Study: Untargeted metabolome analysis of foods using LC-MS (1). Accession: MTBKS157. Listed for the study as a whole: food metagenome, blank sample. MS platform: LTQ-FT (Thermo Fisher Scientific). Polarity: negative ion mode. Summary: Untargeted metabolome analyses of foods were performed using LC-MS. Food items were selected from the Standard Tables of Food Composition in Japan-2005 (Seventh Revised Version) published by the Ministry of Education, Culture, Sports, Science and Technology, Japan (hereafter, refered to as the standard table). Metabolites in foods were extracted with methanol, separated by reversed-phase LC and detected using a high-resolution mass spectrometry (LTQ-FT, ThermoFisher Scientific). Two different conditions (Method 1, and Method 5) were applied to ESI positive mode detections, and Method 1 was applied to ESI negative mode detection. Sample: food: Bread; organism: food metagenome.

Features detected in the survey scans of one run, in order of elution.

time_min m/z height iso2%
82.39 464.279 1.3e4 -
82.47 603.339 1.1e4 -
82.47 649.345 9.8e3 -
82.56 808.507 8.8e3 -
82.60 690.509 8.4e3 -
82.64 1016.756 4.1e4 19
82.64 1013.792 2.5e4 20
82.64 1042.772 1.1e4 20
82.64 804.540 9.7e3 -
82.93 998.745 3.8e4 22
82.93 995.782 2.3e4 16
82.93 1024.761 1.0e4 23
82.93 690.562 6.8e3 -
82.98 275.202 3.6e4 -
83.02 973.613 8.8e3 -
83.06 397.136 6.4e3 -
83.15 750.585 1.1e4 -
83.27 1132.681 1.3e4 21
83.32 479.298 6.7e3 -
83.35 255.233 2.9e4 -
83.39 945.597 3.1e4 15
83.43 1157.814 2.3e4 21
83.43 1154.850 1.8e4 24
83.43 1239.820 6.3e3 -
83.43 1183.829 6.3e3 28
83.47 520.269 1.6e4 -
83.47 357.265 8.5e3 -
83.51 593.274 3.0e4 -
83.55 1196.833 1.2e4 -
83.59 1277.836 6.5e3 -
83.64 491.133 6.8e3 -
83.64 493.131 6.6e3 -
83.67 1195.829 2.0e4 -
83.67 1192.866 1.5e4 29
83.67 279.233 1.5e4 -
83.67 690.565 8.2e3 -
83.67 613.836 7.9e3 -
83.75 1221.845 6.5e3 -
83.75 613.823 6.5e3 -
83.75 690.550 6.3e3 -
83.79 847.471 1.0e4 -
83.79 998.745 8.6e3 -
84.05 536.099 8.1e3 -
84.09 494.124 1.8e4 13
84.09 784.449 1.8e4 50
84.09 454.153 8.8e3 69
84.09 538.096 7.6e3 37
84.09 550.142 6.4e3 -
84.13 1016.757 6.7e3 15
84.18 773.582 1.2e4 -
84.18 766.517 1.0e4 -
84.22 788.536 2.6e4 -
84.22 883.535 2.2e4 -
84.22 313.239 9.0e3 -
84.35 885.552 1.3e4 -
84.35 744.556 1.1e4 -
84.39 794.556 8.7e3 -
84.44 760.514 1.1e4 -
84.44 741.505 1.0e4 -
84.61 528.287 3.3e4 30
84.61 749.584 3.3e4 -
84.61 1243.853 7.6e3 27
84.65 583.283 1.1e4 -
84.65 1031.635 9.4e3 16
84.74 852.578 1.2e4 -
84.74 1033.598 6.7e3 -
84.74 1279.853 6.3e3 29
84.78 540.322 1.3e4 -
84.78 548.300 1.0e4 -
84.83 828.568 7.2e3 -
84.87 778.552 1.4e4 -
84.96 847.471 9.6e3 -
85.00 529.303 2.1e4 -
85.05 812.545 3.6e4 -
85.05 802.563 7.4e3 -
85.25 945.597 1.6e4 13
85.25 1240.824 7.9e3 -
85.33 1157.814 3.7e4 25
85.33 552.498 6.5e3 -
85.38 1154.851 3.1e4 -
85.38 690.602 1.2e4 -
85.38 1239.821 1.1e4 -
85.42 520.267 7.5e3 -
85.42 1267.873 6.3e3 -
85.46 1358.858 2.4e4 30
85.46 1183.830 1.2e4 29
85.46 578.319 9.8e3 -
85.46 561.318 9.3e3 -
85.46 846.557 7.8e3 -
85.46 253.093 6.7e3 -
85.49 1070.635 1.9e4 34
85.49 565.322 1.2e4 -
85.49 632.343 1.1e4 -
85.49 1081.627 8.2e3 -
85.49 905.521 7.1e3 -
85.49 424.959 6.3e3 -
85.53 613.832 1.6e4 -
85.53 968.574 1.1e4 20
85.53 905.533 1.0e4 18
85.53 908.576 9.8e3 -
85.53 452.264 8.9e3 -
85.53 1156.860 7.9e3 -
85.53 1487.947 7.9e3 -
85.53 828.546 7.0e3 -
85.57 690.547 1.2e4 -
85.57 613.821 1.1e4 -
85.57 789.194 8.0e3 -
85.60 1424.904 3.7e4 29
85.60 454.282 1.6e4 -
85.60 613.838 1.6e4 -
85.60 789.210 1.2e4 -
85.60 394.612 9.1e3 -
85.60 424.966 8.5e3 -
85.63 971.576 1.8e4 21
85.63 690.562 1.7e4 -
85.63 552.453 1.1e4 -
85.67 971.560 1.1e4 -
85.67 452.291 7.4e3 -
85.70 1490.951 3.2e4 28
85.70 394.618 1.0e4 -
85.70 460.386 8.5e3 -
85.70 502.238 7.2e3 -
85.74 452.268 1.0e4 -
85.74 552.444 8.1e3 -
85.78 565.322 2.1e4 -
85.78 690.576 2.0e4 -
85.78 613.846 1.9e4 -
85.78 789.226 1.5e4 -
85.78 424.972 1.1e4 -
85.78 920.759 7.9e3 -
85.78 745.400 6.8e3 -
85.81 112.868 2.0e4 -
85.81 560.301 8.2e3 -
85.81 556.310 7.3e3 -
85.81 424.982 7.1e3 -
85.81 1354.019 6.4e3 -
85.85 690.587 1.7e4 -
85.85 789.238 1.2e4 -
85.85 564.281 8.8e3 -
85.85 1348.939 6.5e3 -
85.88 564.316 3.3e4 -
85.88 546.322 1.1e4 -
85.88 1381.113 9.5e3 -
85.88 1104.905 6.8e3 -
85.88 564.383 6.3e3 -
85.92 564.343 3.4e4 -
85.92 564.308 2.9e4 -
85.92 564.347 1.9e4 -
85.92 552.461 1.4e4 -
85.92 564.301 1.2e4 -
85.92 1268.916 9.8e3 -
85.92 424.977 9.6e3 -
85.92 564.367 9.0e3 -
85.92 564.293 8.8e3 -
85.92 595.346 6.7e3 -
85.96 608.359 3.9e4 -
85.96 1127.694 2.1e4 -
85.96 112.868 2.0e4 -
85.96 1264.739 1.1e4 -
85.96 1113.679 9.1e3 -
85.96 460.398 6.3e3 -
86.00 1295.887 1.5e4 -
86.00 564.360 1.2e4 -
86.00 564.297 9.7e3 -
86.00 564.371 7.6e3 -
86.00 606.343 7.3e3 -
86.00 564.375 7.1e3 -
86.00 216.740 7.1e3 -
86.03 581.323 3.5e4 -
86.03 613.855 1.6e4 -
86.03 552.471 1.1e4 -
86.03 394.623 1.0e4 -
86.03 564.285 8.4e3 -
86.03 460.392 8.3e3 -
86.03 564.278 6.5e3 -
86.06 1075.638 3.6e4 18
86.06 564.352 1.8e4 15
86.06 1128.697 1.3e4 -
86.06 1319.886 7.1e3 -
86.10 1266.907 3.1e4 -
86.10 1100.658 2.2e4 21
86.10 744.397 1.8e4 -
86.10 1263.737 1.8e4 -
86.10 690.596 1.7e4 -
86.10 613.865 1.6e4 -
86.10 564.364 1.1e4 -
86.10 552.478 1.1e4 -
86.10 1296.890 1.0e4 -
86.10 940.600 9.7e3 -
86.10 505.259 6.7e3 -
86.14 594.343 1.7e4 -
86.14 690.562 1.5e4 -
86.14 613.835 1.4e4 -
86.14 1151.657 1.2e4 36
86.14 552.453 9.0e3 -
86.14 394.612 8.0e3 -
86.14 1345.903 7.1e3 -
86.21 997.632 4.3e4 17
86.21 1269.870 4.1e4 33
86.21 814.564 1.3e4 -
86.21 636.354 8.7e3 -
86.32 632.320 1.0e4 -
86.36 762.532 7.2e3 -
86.40 892.560 9.0e3 -
86.44 1305.871 2.3e4 32
86.44 1039.608 1.0e4 -
86.48 492.128 8.7e3 -
86.51 1144.683 6.9e3 -
86.55 579.340 2.5e4 -
86.55 625.346 1.4e4 -
86.55 866.534 7.9e3 33
86.63 504.299 7.3e3 -
86.67 521.273 1.7e4 -
86.71 1343.902 8.2e3 -
86.71 515.311 7.8e3 -
86.71 968.614 7.3e3 -
86.74 1266.867 3.7e4 32
86.74 578.319 2.2e4 -
86.74 1263.904 2.1e4 -
86.74 605.356 1.8e4 -
86.74 561.341 1.4e4 -
86.74 433.237 1.1e4 -
86.74 112.268 9.4e3 -
86.74 561.346 8.1e3 -
86.78 253.093 2.7e4 -
86.78 1292.884 1.7e4 31
86.78 690.588 1.1e4 -
86.78 613.861 1.1e4 -
86.78 515.313 9.0e3 -
86.78 759.529 8.1e3 -
86.78 552.475 7.0e3 -
86.78 591.340 6.9e3 -
86.82 1302.867 2.2e4 -
86.82 1045.637 1.6e4 -
86.82 1031.659 1.4e4 27
86.82 347.200 9.7e3 -
86.86 863.532 1.9e4 24
86.86 690.604 1.0e4 -
86.86 613.874 9.6e3 -
86.86 1342.900 8.6e3 -
86.86 1265.914 7.6e3 -
86.86 789.257 7.3e3 -
86.86 1020.604 6.7e3 -
86.86 552.486 6.4e3 -
86.90 1036.603 7.3e3 -
86.94 1304.874 6.6e3 -
86.97 561.310 7.8e3 -
87.04 1009.629 1.0e4 19
87.08 1330.898 8.0e3 44
87.08 1206.883 6.4e3 31
87.11 874.547 6.3e3 -
87.15 1209.845 7.6e3 28
87.19 740.501 1.1e4 -
87.19 613.860 6.9e3 -
87.23 726.546 6.7e3 -
87.23 912.567 6.6e3 -
87.27 538.316 1.4e4 -
87.27 690.573 1.2e4 -
87.27 788.549 1.0e4 -
87.27 737.538 8.2e3 -
87.27 774.531 7.3e3 -
87.27 552.461 7.1e3 -
87.31 883.536 2.9e4 -
87.31 1050.776 1.7e4 -
87.31 834.523 1.2e4 -
87.31 744.556 1.1e4 -
87.31 760.515 8.9e3 -
87.34 1296.999 1.3e4 38
87.34 885.553 1.3e4 -
87.34 690.561 1.1e4 -
87.34 613.834 1.0e4 -
87.34 341.233 9.4e3 -
87.34 1102.808 8.4e3 -
87.34 861.542 8.2e3 -
87.34 789.212 8.1e3 -
87.34 690.509 6.8e3 -
87.38 430.974 1.9e4 -
87.38 313.239 1.0e4 -
87.38 295.232 7.6e3 -
87.38 671.493 7.0e3 -
87.42 812.545 3.8e4 -
87.42 1076.792 3.5e4 -
87.42 833.519 2.9e4 -
87.42 807.504 1.7e4 14
87.42 613.445 1.6e4 -
87.42 436.156 1.1e4 -
87.42 1000.725 6.7e3 -
87.46 494.124 2.1e4 -
87.46 645.383 1.3e4 -
87.46 420.093 1.2e4 -
87.46 784.449 1.2e4 65
87.46 454.153 1.1e4 -
87.46 644.375 1.1e4 -
87.46 456.069 8.8e3 -
87.46 458.067 8.1e3 -
87.46 422.090 8.0e3 -
87.46 456.150 7.5e3 -
87.46 395.153 7.2e3 -
87.46 886.556 6.8e3 -
87.53 466.294 2.3e4 -
87.57 814.531 8.3e3 45
87.60 1110.799 1.6e4 29
87.60 516.287 6.4e3 -
87.71 814.539 1.5e4 -
87.71 632.320 6.8e3 -
87.75 506.318 1.4e4 -
87.75 792.543 6.9e3 -
87.79 112.868 2.2e4 -
87.79 1295.886 1.7e4 -
87.79 613.873 1.6e4 -
87.79 762.532 1.3e4 -
87.79 1411.899 9.9e3 -
87.79 552.486 8.9e3 -
87.79 940.600 7.0e3 -
87.79 394.631 6.8e3 -
87.79 1345.904 6.4e3 -
87.83 1100.660 2.2e4 -
87.83 1270.874 2.1e4 -
87.83 565.319 2.1e4 -
87.83 1266.907 1.8e4 -
87.83 552.462 1.4e4 -
87.83 1306.873 1.3e4 -
87.83 557.304 1.3e4 -
87.83 424.973 1.2e4 -
87.86 1076.642 2.7e4 -
87.86 564.300 1.6e4 -
87.86 394.618 1.1e4 -
87.90 1113.681 1.3e4 -
87.90 613.863 8.7e3 -
87.90 1281.872 7.2e3 -
87.94 112.868 2.8e4 -
87.94 504.300 2.6e4 -
87.94 1083.579 1.2e4 -
87.98 564.278 1.3e4 -
87.98 1083.762 1.2e4 -
87.98 564.262 7.8e3 -
88.01 594.344 2.1e4 -
88.01 690.548 1.8e4 -
88.01 564.297 1.8e4 -
88.01 613.822 1.7e4 -
88.01 564.293 1.5e4 -
88.01 552.441 1.3e4 -
88.01 565.309 9.8e3 -
88.01 564.242 6.5e3 -
88.05 690.558 2.3e4 -
88.05 613.831 2.1e4 -
88.05 565.312 1.5e4 -
88.05 552.449 1.5e4 -
88.05 424.961 1.3e4 -
88.05 394.609 1.3e4 -
88.05 482.104 9.3e3 -
88.05 564.390 9.2e3 -
88.05 460.372 8.9e3 -
88.05 565.356 8.2e3 -
88.05 502.225 7.2e3 -
88.05 566.325 7.1e3 -
88.08 744.398 2.8e4 -
88.08 424.954 1.1e4 -
88.08 564.378 1.1e4 -
88.08 518.466 1.1e4 -
88.08 564.273 1.1e4 -
88.08 1086.632 8.3e3 -
88.08 520.342 6.5e3 -
88.12 561.199 2.0e4 -
88.12 789.209 1.9e4 -
88.12 563.839 1.4e4 -
88.12 610.569 1.4e4 -
88.12 557.400 8.7e3 -
88.12 564.268 7.8e3 -
88.12 480.814 6.6e3 -
88.15 112.868 3.0e4 -
88.15 690.537 2.0e4 -
88.15 613.813 1.7e4 -
88.15 505.259 1.4e4 -
88.15 847.078 1.4e4 -
88.15 564.289 1.3e4 -
88.15 518.840 1.2e4 -
88.15 560.761 8.7e3 -
88.15 564.725 8.5e3 -
88.15 562.516 8.1e3 -
88.15 394.593 7.0e3 -
88.19 1263.737 4.2e4 35
88.19 1083.709 3.3e4 -
88.19 964.837 2.6e4 -
88.19 613.797 2.1e4 -
88.19 1083.580 1.6e4 -
88.19 845.087 1.1e4 -
88.19 841.132 1.1e4 -
88.19 613.696 1.1e4 -
88.19 281.249 9.7e3 -
88.19 671.967 8.8e3 -
88.19 480.493 8.7e3 -
88.19 561.637 8.5e3 -
88.19 520.719 8.3e3 -
88.19 519.590 8.2e3 -
88.19 564.398 8.1e3 -
88.19 840.150 7.2e3 -
88.19 564.249 6.6e3 -
88.19 953.746 6.3e3 -
88.22 562.956 2.7e4 -
